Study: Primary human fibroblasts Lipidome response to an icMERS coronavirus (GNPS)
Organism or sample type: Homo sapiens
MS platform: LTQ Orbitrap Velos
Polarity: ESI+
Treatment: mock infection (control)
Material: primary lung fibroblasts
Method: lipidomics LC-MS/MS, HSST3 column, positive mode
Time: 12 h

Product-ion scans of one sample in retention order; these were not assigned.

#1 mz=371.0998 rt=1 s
285.0099,100 355.0702,63 266.9990,12 299.0620,6 281.0507,4 149.0450,4 268.9776,3 339.0382,2

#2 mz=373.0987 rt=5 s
287.0067,100 357.0676,79 285.0099,22 286.0098,16 268.9966,11 301.0578,5 283.0470,3 270.9737,3 341.0345,3 149.0462,2

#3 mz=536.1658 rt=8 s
299.0620,100 281.0513,58 149.0450,50 415.0368,43 344.9766,21 359.0289,16 167.0555,14 223.0635,10 221.0844,10 341.0178,8

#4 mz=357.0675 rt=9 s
287.0069,100 286.0101,40 357.0677,39 285.0098,34 268.9963,11 270.9754,5 267.9995,4 266.9996,4 91.0575,3 341.0389,2

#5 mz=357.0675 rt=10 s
269.0531,100 268.0777,30 267.0217,23 341.1413,12 245.1698,10 287.0501,9 339.3044,6 114.9549,4 313.0466,4 297.2775,4

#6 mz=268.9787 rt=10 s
268.9787,100 95.0854,7 109.1012,6 251.2004,6 123.1168,5 149.1325,5 165.0912,4 251.2373,4 121.1017,4 123.0799,4

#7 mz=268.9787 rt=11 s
251.1738,100 233.1459,23 209.1800,13 123.1004,13 225.1693,9 223.1562,8 213.1264,8 169.1626,7 195.1364,7 155.1107,7

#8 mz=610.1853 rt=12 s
355.0701,100 285.0098,28 221.0843,24 299.0619,22 239.0949,16 149.0449,16 281.0512,12 400.9846,10 415.0367,10 418.9955,7

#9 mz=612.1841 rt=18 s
357.0675,100 285.0096,88 287.0068,69 355.0698,68 149.0450,65 221.0841,54 299.0614,46 239.0948,40 286.0100,38 356.0699,35

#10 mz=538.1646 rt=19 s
301.0589,100 149.0449,86 299.0617,83 417.0348,78 283.0483,56 281.0511,51 300.0624,40 282.0515,24 346.9742,24 167.0555,23

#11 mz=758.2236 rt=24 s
299.0617,100 359.0285,60 415.0363,53 281.0511,50 355.0697,46 149.0448,41 429.0889,32 221.0842,29 341.0182,27 225.0428,23

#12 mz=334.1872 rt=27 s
317.1699,100 316.2176,63 157.0916,33 115.1412,32 101.1351,31 171.1990,29 299.2047,29 149.0878,28 113.1009,28 97.1123,26

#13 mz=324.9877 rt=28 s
307.2301,100 265.1412,26 281.0678,13 289.3222,13 267.2223,9 167.1031,9 237.1644,8 210.9898,7 306.1114,7 261.2675,5

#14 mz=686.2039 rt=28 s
361.0262,100 359.0287,97 221.0842,52 357.0674,49 360.0295,49 149.0448,47 431.0872,46 341.0175,45 355.0701,44 343.0151,41

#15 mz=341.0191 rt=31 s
341.0175,100 324.9867,38 209.0779,7 183.0625,3 91.0575,2 118.8638,2 129.0547,1 323.1087,1 131.9015,1

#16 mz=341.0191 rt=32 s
323.1970,100 281.1185,44 209.1729,23 325.0815,20 183.0702,15 295.2421,15 326.0229,12 253.2310,12 207.0714,10 327.0364,10

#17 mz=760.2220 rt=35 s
299.0620,100 149.0450,75 417.0351,58 281.0513,55 359.0289,49 301.0595,48 355.0694,44 300.0620,42 361.0267,37 357.0692,36

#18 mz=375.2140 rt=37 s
359.1158,100 357.1731,36 358.1927,21 275.2327,9 315.0003,8 360.1328,7 334.0419,7 243.0543,6 313.1556,5 227.1526,5

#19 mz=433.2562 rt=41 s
98.9844,100 210.9501,33 208.9533,23 363.0252,6 320.9191,5 212.9473,4 322.9182,4

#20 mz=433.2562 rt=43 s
320.9406,100 322.9489,65 415.2109,24 345.0922,16 319.0207,15 416.3137,13 210.9938,9 343.1433,7 209.0303,7 373.2081,5

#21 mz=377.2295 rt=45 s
359.1892,100 317.0965,35 360.2101,26 341.1765,15 247.1380,12 361.1080,12 300.1205,11 273.1699,11 347.7303,10 271.0560,10

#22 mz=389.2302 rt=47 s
372.2095,100 371.2544,87 328.9882,36 345.0759,33 354.2542,24 312.2625,20 353.2950,20 373.1455,13 209.0885,12 333.1978,12

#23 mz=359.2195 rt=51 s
341.2202,100 226.9794,23 299.1276,19 296.2137,18 342.9326,13 341.9159,13 271.9489,12 270.0403,12 271.0037,11 247.1244,11

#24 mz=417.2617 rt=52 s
399.1444,100 400.2247,32 329.0140,18 373.1443,13 382.2468,12 354.0055,9 297.1509,9 355.1400,9 197.0718,9 381.2001,8

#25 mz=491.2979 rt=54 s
473.2103,100 403.1347,49 474.3138,44 447.1598,31 341.1659,30 410.2654,28 430.9495,27 428.9970,24 446.2816,23 433.1078,22

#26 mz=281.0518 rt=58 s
281.0512,100 263.1271,4 235.1334,3 263.2019,3 263.1627,3 123.0802,2 221.1171,2 109.0645,2 254.9409,2 153.0913,2

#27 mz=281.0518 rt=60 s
263.0984,100 235.2093,18 221.1235,17 245.1927,16 223.0751,14 123.1319,13 193.2154,9 205.0408,8 259.3043,8 207.1516,7

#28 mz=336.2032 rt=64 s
318.2139,100 319.1275,90 301.0439,41 291.1276,27 275.9498,21 261.1635,19 277.0800,13 290.2585,11 258.2690,11 243.0045,10

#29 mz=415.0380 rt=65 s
397.3123,100 327.0421,49 398.4795,33 355.0847,30 255.1311,20 299.0175,14 317.0702,13 341.2813,12 379.3076,12 270.2166,11

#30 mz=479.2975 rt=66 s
461.2287,100 462.1733,62 419.1069,48 421.3196,40 417.4033,29 381.2127,24 391.3294,23 463.0905,15 444.4478,15 420.0982,14
